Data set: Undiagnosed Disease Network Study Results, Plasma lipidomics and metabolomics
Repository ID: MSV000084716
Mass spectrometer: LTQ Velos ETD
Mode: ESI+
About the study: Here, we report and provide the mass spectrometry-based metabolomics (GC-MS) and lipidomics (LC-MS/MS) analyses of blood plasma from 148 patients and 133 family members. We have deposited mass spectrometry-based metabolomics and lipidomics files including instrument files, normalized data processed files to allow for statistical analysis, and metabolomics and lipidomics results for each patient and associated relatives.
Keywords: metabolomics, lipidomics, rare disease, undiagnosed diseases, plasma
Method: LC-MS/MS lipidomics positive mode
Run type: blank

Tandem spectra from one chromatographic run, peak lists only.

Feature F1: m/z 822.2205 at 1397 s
149.0445 50
221.0841 49
223.0804 27
281.0499 32
283.0477 37
301.0577 40
355.0691 54
356.0698 54
357.0671 100
358.0673 32

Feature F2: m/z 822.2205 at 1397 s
280.9955 15
283.0165 16
355.0782 58
356.0685 48
357.0709 100
358.0753 39
359.1335 25
431.0789 12
505.1179 17
506.0978 11

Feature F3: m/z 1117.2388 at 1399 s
355.1555 9
906.0562 12
920.2738 11
993.2556 10
994.2661 66
1009.4046 25
1010.2964 100
1068.2944 13
1082.3611 20
1100.1322 15

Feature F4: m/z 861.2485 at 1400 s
730.6104 19
773.3702 37
800.8403 58
801.6741 57
802.9463 22
803.7369 21
825.1052 19
842.9173 59
843.8677 100
844.9726 53

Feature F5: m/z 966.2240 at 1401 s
149.0447 90
221.0841 73
225.0426 30
239.0944 30
281.0505 18
299.0611 20
460.9509 30
534.9694 50
594.9364 63
668.9550 100

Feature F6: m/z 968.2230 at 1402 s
847.1866 14
935.1658 100
950.1844 7
951.2422 46

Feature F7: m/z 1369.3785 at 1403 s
327.1455 33
341.1529 34
355.1194 40
359.0899 16
429.2527 46
430.1995 34
969.9622 14
1319.3789 25
1335.1582 100
1341.9038 15

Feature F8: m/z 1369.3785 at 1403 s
309.2679 16
355.1773 53
356.0760 34
371.2691 15
429.1929 31
430.1323 31
445.2367 33
503.2673 30
1332.1095 16
1334.0941 100

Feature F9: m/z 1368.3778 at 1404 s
281.0259 11
341.0491 16
355.1607 54
429.1155 70
503.1558 39
577.2393 26
873.2368 14
1332.6710 100
1333.5183 79
1337.4355 11

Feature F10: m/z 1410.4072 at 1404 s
789.8773 13
901.6637 52
1128.0614 36
1215.5697 30
1289.9808 60
1310.9460 17
1322.1802 100
1351.6749 34
1365.2404 65
1398.6599 54

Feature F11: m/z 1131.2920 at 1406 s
341.0763 40
355.0712 100
356.0861 41
357.1602 38
371.1913 90
429.0892 52
430.1867 37
431.1478 43
445.2001 65
447.2063 48

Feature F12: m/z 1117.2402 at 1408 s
907.1229 33
980.3251 20
981.2228 99
995.3597 38
1010.5027 21
1011.3765 69
1069.3092 100
1083.3877 37
1085.1951 44
1101.1853 30

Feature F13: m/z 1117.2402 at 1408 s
892.2236 25
979.3346 22
980.1954 71
994.3782 48
1009.4825 36
1010.2802 100
1067.7151 21
1068.4445 74
1082.4614 44
1084.0736 27

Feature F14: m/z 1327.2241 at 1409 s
1101.3195 20
1114.7413 17
1188.2302 20
1189.0867 96
1203.2153 26
1205.1643 64
1220.1832 17
1221.1006 52
1277.2437 100
1293.0485 91

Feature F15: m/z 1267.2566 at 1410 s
1041.0033 16
1055.3868 15
1129.2023 32
1143.3979 14
1210.5360 10
1216.5079 22
1217.4287 100
1232.6876 27
1233.4875 98
1251.1620 10

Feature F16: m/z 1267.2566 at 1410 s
1040.2125 10
1054.2317 11
1127.3970 10
1128.3778 22
1142.2395 19
1178.9561 10
1215.8667 76
1216.4756 100
1231.7913 51
1232.4996 69

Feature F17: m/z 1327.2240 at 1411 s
1100.1714 27
1114.1029 14
1187.2788 19
1188.1941 84
1202.2366 26
1203.3743 35
1204.2218 74
1220.2324 69
1276.0803 100
1292.0480 84

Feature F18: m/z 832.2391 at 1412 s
149.0447 31
221.0841 43
239.0945 18
281.0506 40
285.0091 22
299.0612 37
341.0175 20
355.0695 100
359.0277 21
415.0360 23

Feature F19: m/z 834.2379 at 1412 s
149.0446 54
221.0840 60
225.0425 27
239.0944 26
281.0504 50
285.0088 28
299.0611 47
355.0693 100
356.0700 51
357.0670 70

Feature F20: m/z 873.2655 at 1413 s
309.3442 86
483.4629 45
561.4629 29
743.8277 30
799.8639 29
813.6254 31
838.9943 41
841.5413 33
854.8300 100
855.7805 86

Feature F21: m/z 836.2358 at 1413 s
149.0446 50
221.0841 54
281.0505 33
283.0479 33
299.0612 31
301.0583 33
355.0695 61
356.0701 51
357.0674 100
358.0675 39

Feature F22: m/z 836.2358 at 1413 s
281.0781 16
283.0680 18
355.1346 56
356.1394 57
357.0942 100
358.0864 41
359.0691 26
431.1334 14
505.1581 17
507.1331 11

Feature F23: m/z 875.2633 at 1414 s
501.3649 41
583.8565 39
647.2943 56
716.4280 43
730.4818 30
744.8287 43
745.5482 32
785.9209 32
857.7034 100
864.0394 48

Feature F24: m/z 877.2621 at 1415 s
577.8470 45
580.6938 24
603.7557 35
718.7759 17
747.6038 17
789.9050 19
792.4880 18
817.8671 24
851.8862 17
859.4255 100

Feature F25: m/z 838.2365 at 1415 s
283.0992 22
284.1528 13
355.1534 30
356.1560 42
357.1389 100
358.1558 73
359.1224 78
360.1204 20
433.1961 15
507.1619 19

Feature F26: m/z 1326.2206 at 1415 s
1113.4397 48
1187.2328 97
1201.4821 41
1203.3019 87
1219.2036 100
1238.2933 50
1241.6036 63
1275.4380 100
1290.8384 42
1308.2687 42

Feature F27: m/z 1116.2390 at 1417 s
711.5013 11
993.2260 45
1009.2307 100
1027.1600 12
1028.1404 33
1056.0066 22
1080.3136 13
1081.3253 41
1098.1389 29
1099.0403 26

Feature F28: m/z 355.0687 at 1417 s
267.0009 100
268.9849 14
284.9994 47
339.0643 8

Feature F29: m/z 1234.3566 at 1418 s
341.1992 20
355.1011 40
429.2518 20
430.1922 25
503.1766 31
1073.2179 14
1147.0829 29
1185.4471 49
1186.3888 100
1194.2739 16

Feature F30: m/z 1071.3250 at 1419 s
341.0925 41
355.0718 78
357.2318 38
371.1670 90
372.2031 43
429.2129 68
430.1891 52
445.1598 100
446.2159 48
447.2457 49

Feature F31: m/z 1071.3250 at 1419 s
340.9968 49
342.0792 25
355.0790 82
356.0701 46
371.0759 94
372.1122 56
429.0374 54
430.0766 47
445.0539 100
446.0978 80

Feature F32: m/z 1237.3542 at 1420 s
357.1400 28
429.2582 29
505.2953 32
1114.3411 27
1133.1444 31
1177.4275 23
1187.1543 24
1188.3206 100
1202.2771 58
1220.0784 41

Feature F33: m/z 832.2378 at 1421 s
149.0446 31
221.0840 46
239.0944 18
281.0504 38
285.0089 22
299.0611 36
341.0172 20
355.0692 100
359.0276 22
415.0358 23

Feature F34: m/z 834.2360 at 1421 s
149.0446 57
221.0838 64
225.0428 29
239.0943 27
281.0504 52
285.0091 33
299.0613 48
355.0693 100
356.0696 48
357.0670 70

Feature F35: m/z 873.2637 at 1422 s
339.2339 51
423.3997 43
602.4449 38
657.2651 74
696.5938 41
743.3136 49
770.9331 86
812.9716 100
813.6622 100
854.9824 51

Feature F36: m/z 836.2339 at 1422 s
149.0446 46
221.0834 58
223.0806 31
281.0498 34
283.0485 32
301.0584 33
355.0690 47
356.0692 48
357.0664 100
358.0669 39

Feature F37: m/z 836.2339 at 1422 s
281.0928 13
283.0585 19
355.1011 51
356.0864 54
357.0785 100
358.0861 42
359.0798 26
505.1316 15
507.1515 16
819.2395 16

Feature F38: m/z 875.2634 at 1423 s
428.2552 55
575.4698 39
617.5800 48
633.5933 38
660.8065 54
784.9985 41
790.8646 37
814.7826 54
815.8737 100
857.9102 76

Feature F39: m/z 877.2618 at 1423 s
460.9790 72
577.5390 95
651.8434 65
788.9659 74
790.1023 100
817.6509 80
847.6853 52
850.7786 64
858.9614 100
859.7758 78

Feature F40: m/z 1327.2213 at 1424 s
1189.1760 24
1203.2266 30
1220.9507 43
1268.4194 40
1269.5765 32
1270.5408 22
1279.1094 100
1280.9915 23
1293.3114 22
1310.1030 44

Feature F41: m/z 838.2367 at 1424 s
149.0446 46
221.0839 41
223.0803 43
283.0471 33
301.0579 49
355.0677 35
356.0684 37
357.0666 100
358.0665 65
359.0640 72

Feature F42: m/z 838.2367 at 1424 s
283.1276 27
355.0598 30
356.0857 29
357.0570 100
358.0598 75
359.0428 69
360.1108 29
791.6024 34
820.6718 20
821.3813 21

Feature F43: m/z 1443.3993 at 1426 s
341.0385 19
355.0547 26
429.1072 35
430.1109 16
431.1404 14
503.0704 14
1393.3073 18
1407.8149 21
1408.8831 100
1409.5502 64

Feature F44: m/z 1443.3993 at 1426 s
340.9521 15
354.9965 44
371.0540 14
429.0990 58
430.0642 22
503.2078 40
504.1965 19
1406.8466 23
1407.6952 52
1408.3462 100

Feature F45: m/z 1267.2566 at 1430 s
575.5284 16
1161.3035 19
1180.1046 59
1180.9559 16
1217.1189 100
1217.7860 15
1232.2062 19
1233.3406 77
1250.2777 37
1251.2334 20

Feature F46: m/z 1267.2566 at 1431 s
903.4614 17
1040.3425 19
1116.3453 19
1177.4008 19
1215.7460 33
1216.3604 100
1218.3073 19
1221.4778 20
1232.2418 31
1250.1310 31

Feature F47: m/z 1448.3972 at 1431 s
1411.6832 66
1412.6829 77
1413.5493 100

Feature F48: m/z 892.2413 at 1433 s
149.0447 43
221.0842 59
225.0427 37
281.0506 41
285.0091 30
299.0613 42
341.0175 70
355.0696 100
359.0278 74
429.0881 32

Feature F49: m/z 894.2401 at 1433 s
149.0447 70
221.0841 78
225.0426 53
281.0506 48
299.0612 48
341.0172 71
355.0694 100
356.0700 47
357.0673 54
359.0278 75

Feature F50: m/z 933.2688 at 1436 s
283.2458 18
605.5524 17
772.2476 31
846.2788 49
849.7105 33
890.8924 20
898.3523 25
899.5160 42
915.9095 100
916.9945 48

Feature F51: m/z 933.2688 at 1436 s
309.3665 25
771.3320 22
819.7410 25
845.1736 89
872.7776 45
873.7483 52
897.3264 31
898.0001 33
914.8857 100
915.8027 90

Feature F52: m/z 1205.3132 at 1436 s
341.0864 42
355.1505 100
356.1525 36
371.1795 66
372.0548 39
373.1260 41
429.2063 53
445.2079 62
446.3641 44
1118.1000 49

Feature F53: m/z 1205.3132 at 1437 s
341.0538 41
355.0296 95
356.1189 81
370.9856 87
372.1946 54
429.1649 100
430.1144 67
445.1261 98
446.1971 60
1117.0150 92

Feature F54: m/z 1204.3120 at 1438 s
281.1048 28
325.0439 45
341.1401 41
355.0485 93
371.1637 81
429.1507 100
445.1852 95
503.1805 28
1116.3156 30
1117.0834 43

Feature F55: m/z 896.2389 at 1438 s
149.0445 92
221.0836 93
225.0423 54
341.0157 57
343.0139 69
355.0695 77
356.0692 56
357.0668 100
359.0293 61
361.0252 76

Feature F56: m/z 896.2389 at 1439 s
343.0986 15
355.0626 29
356.0618 21
357.0570 49
359.1043 16
429.0735 40
430.1486 43
431.1013 100
432.1182 42
433.1002 33

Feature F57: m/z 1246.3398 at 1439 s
914.6807 21
977.9391 27
1025.1847 38
1085.2625 37
1126.9407 26
1159.2168 100
1203.5522 36
1212.4062 24
1219.1047 21
1229.4092 29

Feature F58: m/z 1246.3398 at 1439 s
958.2432 30
1059.5320 28
1115.1588 33
1158.2314 63
1186.4484 58
1201.3314 42
1228.1354 100
1229.0078 71
1234.7200 28
1236.8737 44

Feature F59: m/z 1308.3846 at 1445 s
355.1245 31
429.1743 32
503.2517 14
1146.6924 16
1221.2836 100
1259.0626 24
1259.9147 17
1260.6161 37
1263.1842 10
1292.3239 11

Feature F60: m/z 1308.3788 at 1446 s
341.1290 32
355.1104 48
429.1479 82
1087.5492 21
1132.1283 32
1192.0483 21
1220.0897 100
1259.4415 85
1273.6198 29
1291.2719 23

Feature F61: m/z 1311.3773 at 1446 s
355.1137 34
356.1909 21
429.1041 26
1114.3932 23
1188.1764 37
1223.3121 39
1261.8469 85
1262.5961 100
1275.5138 29
1276.4246 50

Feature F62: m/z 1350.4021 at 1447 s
700.7480 15
1095.9750 15
1175.3606 12
1205.4462 11
1263.2273 73
1290.9446 23
1292.1047 12
1332.7235 12
1333.8906 32
1350.4172 100

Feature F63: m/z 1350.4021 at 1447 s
512.2137 33
609.6503 39
1188.2402 60
1220.3059 50
1262.3615 68
1265.6324 47
1274.6580 32
1290.3596 38
1315.2288 79
1332.2432 100

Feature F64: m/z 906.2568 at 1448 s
149.0446 44
221.0840 65
225.0428 39
281.0503 38
285.0090 27
299.0610 39
341.0171 66
355.0693 100
359.0275 68
429.0867 32

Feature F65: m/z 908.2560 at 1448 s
149.0446 67
221.0840 83
225.0425 54
281.0503 48
299.0610 49
341.0170 66
355.0693 100
356.0701 46
357.0670 50
359.0276 71

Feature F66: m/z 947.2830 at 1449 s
571.4352 19
646.8313 27
862.4061 20
886.8374 57
887.8528 26
889.4641 25
901.6598 30
903.7336 20
929.0201 64
930.0024 100

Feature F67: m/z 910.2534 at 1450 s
149.0446 84
221.0841 94
225.0426 57
341.0168 46
343.0153 59
355.0694 76
356.0699 66
357.0673 100
360.0288 49
361.0254 72

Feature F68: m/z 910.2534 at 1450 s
343.0374 16
355.0903 30
356.1003 34
357.1762 52
358.0811 18
429.1047 43
430.1362 50
431.1223 100
432.0859 46
433.0923 34

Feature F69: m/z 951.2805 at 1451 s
517.4540 50
557.5118 46
729.2704 33
777.6271 44
863.1887 69
864.1329 57
910.9172 37
920.9355 36
932.7888 49
934.0284 100

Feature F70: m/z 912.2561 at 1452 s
356.0858 30
357.0971 57
358.0833 39
359.0867 30
429.1335 24
430.1353 48
431.1198 100
432.1158 91
433.1021 82
434.0775 30

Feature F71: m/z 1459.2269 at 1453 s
1234.0320 15
1247.1343 11
1248.0892 26
1322.1592 39
1335.4166 30
1336.1331 100
1352.0582 32
1410.1050 37
1424.3057 16
1426.1588 11

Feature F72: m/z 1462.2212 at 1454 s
1163.2986 31
1237.2595 47
1265.4532 53
1325.0977 98
1338.1046 41
1339.2437 100
1413.2626 42
1428.4308 32
1429.4125 62
1445.0856 44

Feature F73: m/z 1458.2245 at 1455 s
1159.0277 8
1233.0369 17
1247.0776 31
1261.1929 8
1321.0424 48
1335.0522 100
1351.0883 26
1409.0769 47
1423.1819 10
1425.1022 14

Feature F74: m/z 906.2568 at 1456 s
149.0446 46
221.0840 69
225.0425 39
281.0504 43
285.0089 30
299.0610 44
341.0171 68
355.0693 100
359.0276 71
429.0875 32

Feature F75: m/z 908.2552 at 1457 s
149.0445 64
221.0838 81
225.0421 45
281.0502 43
299.0613 46
341.0170 66
355.0695 100
356.0698 36
357.0664 51
359.0278 66

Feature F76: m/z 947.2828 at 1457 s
493.3401 53
680.7231 54
690.5856 46
709.4686 68
825.8431 75
886.8826 81
889.5753 80
912.9025 55
928.9908 100
929.7557 54

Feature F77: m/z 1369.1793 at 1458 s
1161.1060 3
1248.2689 4
1249.1866 24
1336.5732 28
1337.1903 100
1352.5586 5
1353.2328 11

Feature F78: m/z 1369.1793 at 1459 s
1174.1880 3
1248.0981 22
1336.1359 100
1352.2150 12

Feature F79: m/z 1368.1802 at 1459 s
1159.1832 4
1173.2037 4
1247.0988 22
1335.1288 100
1351.0955 13

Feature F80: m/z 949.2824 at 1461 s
635.6896 34
820.1899 40
834.9961 37
889.1754 39
889.8871 63
913.8724 71
915.0448 46
930.9863 100
931.9126 100
934.8555 73

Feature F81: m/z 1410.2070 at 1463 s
1043.0306 10
1137.9019 9
1235.1925 30
1248.2947 13
1249.1803 16
1307.1116 11
1309.8896 14
1323.1150 100
1351.1699 12
1395.3721 24

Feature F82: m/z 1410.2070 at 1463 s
892.1505 15
1234.1653 38
1247.2604 28
1248.2748 24
1313.0035 14
1321.2660 18
1322.2349 100
1324.3447 14
1373.7461 19
1401.8817 15

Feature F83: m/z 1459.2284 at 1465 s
1234.0227 28
1248.1205 37
1321.2909 14
1322.2430 44
1335.2998 35
1336.1493 100
1352.0588 23
1409.3955 13
1410.2185 41
1424.0800 32

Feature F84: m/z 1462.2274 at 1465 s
1071.5830 41
1237.2317 100
1252.1814 24
1325.3018 80
1339.3156 64
1411.4670 29
1413.4746 40
1427.5302 67
1428.6954 24
1429.3666 50

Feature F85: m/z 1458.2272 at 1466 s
1159.1248 13
1233.1042 21
1247.2560 38
1321.2832 49
1334.0999 8
1335.1898 100
1351.2943 18
1409.1412 43
1423.1970 33
1425.3297 8

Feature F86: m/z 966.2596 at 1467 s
149.0446 83
221.0840 89
225.0426 61
239.0944 38
281.0504 100
299.0611 93
341.0173 89
355.0693 100
359.0277 97
415.0358 53

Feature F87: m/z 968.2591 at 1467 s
149.0446 100
221.0839 95
225.0425 66
281.0502 98
299.0611 92
341.0172 74
355.0693 90
356.0696 42
359.0273 72
415.0356 39

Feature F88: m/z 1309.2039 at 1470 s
1100.2114 8
1114.1884 6
1187.3469 6
1188.1965 32
1275.6073 24
1276.2795 100
1291.4879 5
1292.2507 10

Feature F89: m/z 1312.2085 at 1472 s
1103.1141 5
1190.3431 8
1191.2517 29
1277.6796 3
1279.1462 100
1295.1196 22

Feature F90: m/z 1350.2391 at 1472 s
812.7191 21
927.9301 22
1081.9724 32
1135.0302 26
1188.4275 31
1253.6802 28
1262.1068 32
1306.1372 21
1313.4785 26
1332.2445 100

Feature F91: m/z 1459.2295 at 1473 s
966.7729 29
1161.2559 33
1235.2672 20
1248.1893 19
1249.3014 81
1323.2417 80
1337.3552 62
1411.0448 100
1425.3571 60
1427.3187 35

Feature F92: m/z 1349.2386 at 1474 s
559.5344 44
925.3012 51
1039.4945 36
1173.0800 39
1187.4711 100
1261.3075 92
1297.0713 49
1303.6692 39
1330.7234 82
1332.0688 56

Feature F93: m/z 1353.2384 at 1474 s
445.0557 39
996.5688 34
1094.4219 34
1175.3699 33
1190.1882 39
1193.4829 33
1263.3282 35
1265.0496 100
1326.9371 48
1335.4725 37

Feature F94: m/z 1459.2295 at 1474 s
1234.2435 10
1248.2612 22
1322.2133 30
1335.2633 14
1336.2660 100
1351.6652 10
1352.3571 28
1410.3499 29
1423.5509 11
1424.3883 29

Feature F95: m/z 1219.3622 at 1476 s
281.0742 68
341.1799 39
355.0411 100
356.1468 61
371.2159 52
373.0465 46
429.1483 62
445.1613 92
446.2570 47
519.4789 36

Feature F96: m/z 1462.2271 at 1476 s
1163.0686 22
1237.1267 36
1250.3722 34
1251.2607 69
1323.9242 29
1325.0967 54
1339.2876 67
1413.3191 37
1427.2343 100
1445.4824 33

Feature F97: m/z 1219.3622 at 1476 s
281.0829 47
355.1095 100
371.1003 79
372.1328 45
429.1703 68
430.1240 28
445.1429 45
446.2328 48
1131.0454 29
1201.4584 59

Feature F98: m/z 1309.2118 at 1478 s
1100.2019 5
1101.2631 18
1114.5538 4
1115.3141 10
1188.1976 14
1189.3220 62
1203.3416 5
1276.5879 29
1277.4277 100
1293.2280 52

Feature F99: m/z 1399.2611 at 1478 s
1101.2527 9
1175.3160 15
1188.4232 9
1189.3597 32
1263.3019 26
1276.1326 24
1277.3384 100
1292.6266 9
1293.3707 32
1351.4509 22

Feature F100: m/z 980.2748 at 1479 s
149.0445 80
221.0839 91
225.0424 65
239.0943 41
281.0503 90
299.0609 89
341.0170 85
355.0691 100
359.0275 86
415.0357 54
